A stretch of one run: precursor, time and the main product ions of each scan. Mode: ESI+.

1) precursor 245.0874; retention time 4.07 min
<peaks>
54.9411[54%]
83.1031[28%]
84.0900[47%]
84.9820[21%]
99.1111[47%]
144.9680[52%]
147.0360[17%]
158.9521[19%]
160.9760[58%]
162.9891[74%]
170.9960[24%]
178.9711[22%]
189.2061[19%]
203.9010[58%]
204.2261[38%]
217.0080[41%]
222.0621[100%]
227.1900[27%]
</peaks>

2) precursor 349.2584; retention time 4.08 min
<peaks>
56.9740[55%]
99.0240[12%]
118.9571[7%]
134.9070[7%]
147.0460[100%]
149.0300[45%]
167.0831[7%]
175.0581[11%]
187.2360[8%]
207.0400[5%]
215.0170[7%]
228.7540[12%]
229.1741[15%]
257.2730[7%]
263.0070[7%]
285.1820[6%]
288.9021[9%]
331.1060[13%]
</peaks>

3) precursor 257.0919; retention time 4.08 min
<peaks>
54.9230[23%]
69.1030[22%]
71.0831[19%]
83.0410[20%]
95.0321[29%]
102.1100[66%]
103.1090[16%]
108.0210[100%]
122.0530[24%]
123.1480[57%]
136.0290[45%]
142.1050[43%]
143.1111[17%]
145.0911[28%]
172.9330[18%]
182.9500[21%]
193.1790[32%]
202.2120[34%]
</peaks>

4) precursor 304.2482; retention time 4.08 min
<peaks>
69.0250[39%]
81.0541[3%]
98.9650[8%]
111.1031[100%]
113.0920[22%]
276.0961[5%]
287.2310[3%]
</peaks>

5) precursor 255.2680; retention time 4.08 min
<peaks>
54.9160[39%]
57.0130[100%]
69.0180[65%]
70.9971[55%]
81.0310[45%]
83.0820[56%]
88.0231[38%]
95.0611[43%]
97.0880[63%]
98.9380[37%]
109.0450[37%]
114.0470[39%]
121.0840[38%]
123.1310[43%]
135.1250[45%]
137.0490[41%]
142.0231[50%]
195.0700[36%]
</peaks>

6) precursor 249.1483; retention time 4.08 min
<peaks>
57.0230[43%]
58.9790[35%]
69.0100[13%]
80.9781[14%]
85.9890[20%]
95.0520[26%]
96.9720[12%]
105.1070[13%]
115.0020[19%]
118.1250[66%]
120.9950[22%]
137.0150[17%]
147.1950[17%]
160.0531[22%]
161.1130[100%]
193.1480[99%]
203.0371[15%]
212.8960[14%]
</peaks>

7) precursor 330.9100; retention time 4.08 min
<peaks>
64.9311[12%]
72.9920[6%]
91.0910[14%]
98.9380[100%]
108.0530[29%]
116.9280[10%]
132.9100[5%]
149.0100[4%]
160.9491[7%]
175.1060[5%]
176.8330[5%]
177.1990[6%]
194.9420[15%]
229.0070[9%]
246.8920[4%]
259.1551[5%]
262.8780[4%]
295.0970[7%]
</peaks>

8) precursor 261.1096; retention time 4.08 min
<peaks>
56.9670[71%]
69.0681[27%]
82.9721[36%]
119.0671[22%]
131.0801[23%]
148.9491[35%]
155.1840[41%]
159.1960[26%]
160.0390[100%]
161.1380[22%]
172.9871[27%]
174.8150[22%]
187.0771[32%]
203.1971[40%]
215.0140[39%]
215.9790[59%]
218.9460[34%]
243.1231[60%]
</peaks>

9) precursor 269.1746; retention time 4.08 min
<peaks>
54.9260[30%]
57.0220[7%]
68.9950[4%]
71.0441[3%]
81.0460[5%]
83.0680[4%]
97.0270[3%]
99.0110[100%]
</peaks>

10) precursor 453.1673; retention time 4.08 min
<peaks>
87.0680[95%]
156.8950[52%]
168.8120[77%]
210.0431[68%]
227.1651[100%]
316.9701[60%]
331.2100[57%]
341.1161[81%]
366.6901[92%]
369.3850[80%]
384.9940[90%]
393.1680[71%]
393.8771[80%]
395.1970[53%]
403.0041[49%]
417.0731[64%]
434.8650[86%]
435.1821[82%]
</peaks>

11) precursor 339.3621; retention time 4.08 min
<peaks>
68.9600[96%]
71.0890[73%]
85.0311[100%]
93.0330[40%]
95.0160[38%]
101.0241[53%]
109.1351[41%]
111.0380[43%]
130.0721[29%]
151.1080[31%]
161.0070[34%]
185.1150[35%]
202.8680[34%]
264.8741[42%]
265.2250[36%]
279.1360[38%]
293.0240[41%]
321.0691[90%]
</peaks>

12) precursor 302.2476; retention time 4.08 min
<peaks>
54.9321[7%]
56.9320[5%]
81.0890[3%]
85.0200[4%]
93.0840[3%]
95.0930[5%]
99.0041[100%]
102.0850[17%]
123.0841[10%]
161.9940[4%]
163.1890[6%]
202.0110[12%]
213.1600[13%]
284.1851[4%]
</peaks>

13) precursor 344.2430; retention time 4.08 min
<peaks>
65.0090[14%]
95.0590[12%]
99.0480[17%]
102.0750[100%]
105.1350[17%]
123.0600[37%]
169.1491[22%]
172.9130[15%]
175.0950[14%]
176.9290[16%]
184.1110[14%]
203.0230[23%]
203.9291[17%]
218.9991[15%]
221.9791[79%]
227.0550[17%]
299.1121[16%]
327.3530[27%]
</peaks>

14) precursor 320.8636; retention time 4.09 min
<peaks>
65.0180[10%]
75.0881[11%]
93.0000[5%]
98.9400[100%]
120.9040[12%]
144.9771[6%]
149.0950[11%]
159.0350[5%]
171.1981[5%]
185.1650[11%]
208.9060[6%]
214.9680[6%]
241.0451[11%]
243.0620[6%]
245.1820[5%]
252.8341[5%]
285.1430[8%]
293.0520[11%]
</peaks>

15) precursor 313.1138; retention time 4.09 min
<peaks>
54.9451[46%]
56.9600[5%]
79.0090[4%]
81.0591[27%]
91.0770[100%]
92.0431[57%]
99.1170[6%]
148.9850[44%]
149.9790[35%]
225.0630[55%]
225.9570[4%]
</peaks>

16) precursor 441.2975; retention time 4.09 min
<peaks>
85.0940[11%]
99.0681[100%]
100.0360[39%]
102.0510[49%]
184.0461[19%]
202.1390[9%]
216.0701[64%]
217.2621[13%]
234.0291[11%]
245.1510[8%]
285.1850[41%]
291.2770[21%]
313.8430[8%]
335.2950[74%]
352.0601[16%]
352.7770[15%]
353.1470[39%]
392.1610[13%]
</peaks>

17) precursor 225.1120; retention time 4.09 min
<peaks>
54.9341[100%]
79.0521[12%]
81.0561[34%]
104.9940[15%]
147.0620[3%]
</peaks>

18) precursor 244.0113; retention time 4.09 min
<peaks>
54.9901[79%]
56.9981[6%]
57.9071[5%]
72.9731[28%]
81.0540[5%]
83.0171[100%]
84.8860[50%]
102.0960[19%]
103.0451[12%]
111.9520[5%]
123.0990[9%]
124.0970[5%]
131.9690[6%]
157.8380[7%]
159.9710[23%]
202.0580[6%]
216.0160[16%]
226.0871[16%]
</peaks>

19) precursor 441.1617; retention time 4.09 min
<peaks>
99.0110[100%]
102.1300[4%]
352.1291[33%]
</peaks>

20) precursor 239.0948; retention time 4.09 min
<peaks>
44.9360[52%]
56.9761[33%]
73.0400[62%]
84.9570[29%]
86.1230[62%]
91.0521[92%]
99.0320[84%]
102.9961[36%]
116.9481[42%]
120.0060[30%]
123.8951[39%]
155.9620[42%]
157.9660[64%]
184.1431[35%]
194.0471[47%]
211.8910[38%]
214.0180[39%]
222.0441[100%]
</peaks>

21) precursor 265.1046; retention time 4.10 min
<peaks>
56.9171[93%]
66.9860[31%]
69.0071[49%]
81.0780[52%]
84.1200[39%]
95.0960[53%]
97.0980[33%]
99.0580[47%]
123.1311[100%]
125.0570[32%]
128.9871[37%]
135.0881[35%]
145.0380[71%]
149.0240[40%]
162.8840[32%]
176.9901[46%]
195.0941[31%]
246.9881[52%]
</peaks>

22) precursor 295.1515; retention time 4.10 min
<peaks>
56.9970[7%]
72.9621[24%]
90.9940[26%]
221.2060[4%]
225.0150[100%]
226.9460[15%]
</peaks>

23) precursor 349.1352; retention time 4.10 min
<peaks>
56.9460[18%]
64.9200[5%]
83.0000[6%]
84.9580[8%]
97.0500[7%]
98.9490[8%]
100.1160[6%]
135.0780[6%]
144.9540[6%]
147.0410[100%]
149.0130[19%]
159.1041[6%]
228.8711[26%]
280.6980[5%]
307.3460[5%]
330.8831[7%]
331.2860[6%]
332.3491[5%]
</peaks>

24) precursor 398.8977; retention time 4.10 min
<peaks>
57.0541[73%]
65.0160[27%]
83.0980[48%]
85.0200[15%]
98.9440[20%]
101.0790[34%]
124.9960[23%]
129.0931[16%]
142.9551[25%]
195.0760[28%]
199.0361[100%]
211.9741[13%]
213.0101[79%]
246.0031[13%]
262.8110[53%]
263.1280[17%]
299.1720[38%]
331.0740[14%]
</peaks>

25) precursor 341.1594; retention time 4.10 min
<peaks>
57.0790[6%]
72.9581[69%]
73.9390[16%]
81.0960[11%]
82.1000[5%]
83.0780[6%]
91.0100[52%]
92.0420[13%]
96.9341[6%]
99.0700[100%]
100.0121[33%]
193.9630[6%]
201.2430[10%]
225.9850[9%]
270.0520[10%]
289.1300[6%]
301.1210[5%]
326.0121[17%]
</peaks>

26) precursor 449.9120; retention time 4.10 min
<peaks>
90.9980[23%]
98.9830[100%]
134.8910[11%]
177.2010[14%]
208.9430[29%]
211.0810[42%]
318.7620[13%]
320.8631[21%]
321.9090[17%]
322.8391[26%]
336.2910[12%]
354.9040[23%]
355.2690[27%]
361.3680[11%]
364.1030[10%]
394.4600[13%]
414.9070[19%]
415.2501[10%]
</peaks>

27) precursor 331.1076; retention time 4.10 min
<peaks>
54.9150[3%]
64.9941[11%]
70.9981[6%]
82.9980[4%]
91.0270[11%]
92.0990[5%]
99.1200[100%]
101.0631[5%]
108.0260[45%]
117.0080[4%]
174.9390[5%]
176.8810[8%]
202.9960[7%]
228.8230[6%]
263.0210[4%]
270.9330[10%]
273.1490[5%]
278.0260[4%]
</peaks>

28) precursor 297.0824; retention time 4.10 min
<peaks>
54.9470[30%]
56.9400[35%]
72.9840[23%]
81.0381[30%]
89.0620[14%]
90.9870[39%]
92.0681[15%]
92.9471[18%]
96.9701[20%]
99.0661[40%]
225.8780[18%]
226.8851[77%]
228.0470[100%]
229.1250[14%]
230.0930[14%]
268.0521[15%]
281.8851[20%]
283.9250[57%]
</peaks>

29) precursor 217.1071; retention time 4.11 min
<peaks>
77.0581[19%]
95.0940[100%]
105.0250[14%]
140.9521[36%]
</peaks>

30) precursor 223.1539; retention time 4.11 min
<peaks>
56.9390[4%]
73.0340[10%]
75.0000[6%]
91.0341[11%]
93.0780[8%]
120.9501[5%]
123.1210[5%]
148.9861[100%]
177.0011[6%]
208.9100[4%]
</peaks>

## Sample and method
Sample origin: Homo sapiens
Mass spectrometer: Orbitrap Eclipse
Study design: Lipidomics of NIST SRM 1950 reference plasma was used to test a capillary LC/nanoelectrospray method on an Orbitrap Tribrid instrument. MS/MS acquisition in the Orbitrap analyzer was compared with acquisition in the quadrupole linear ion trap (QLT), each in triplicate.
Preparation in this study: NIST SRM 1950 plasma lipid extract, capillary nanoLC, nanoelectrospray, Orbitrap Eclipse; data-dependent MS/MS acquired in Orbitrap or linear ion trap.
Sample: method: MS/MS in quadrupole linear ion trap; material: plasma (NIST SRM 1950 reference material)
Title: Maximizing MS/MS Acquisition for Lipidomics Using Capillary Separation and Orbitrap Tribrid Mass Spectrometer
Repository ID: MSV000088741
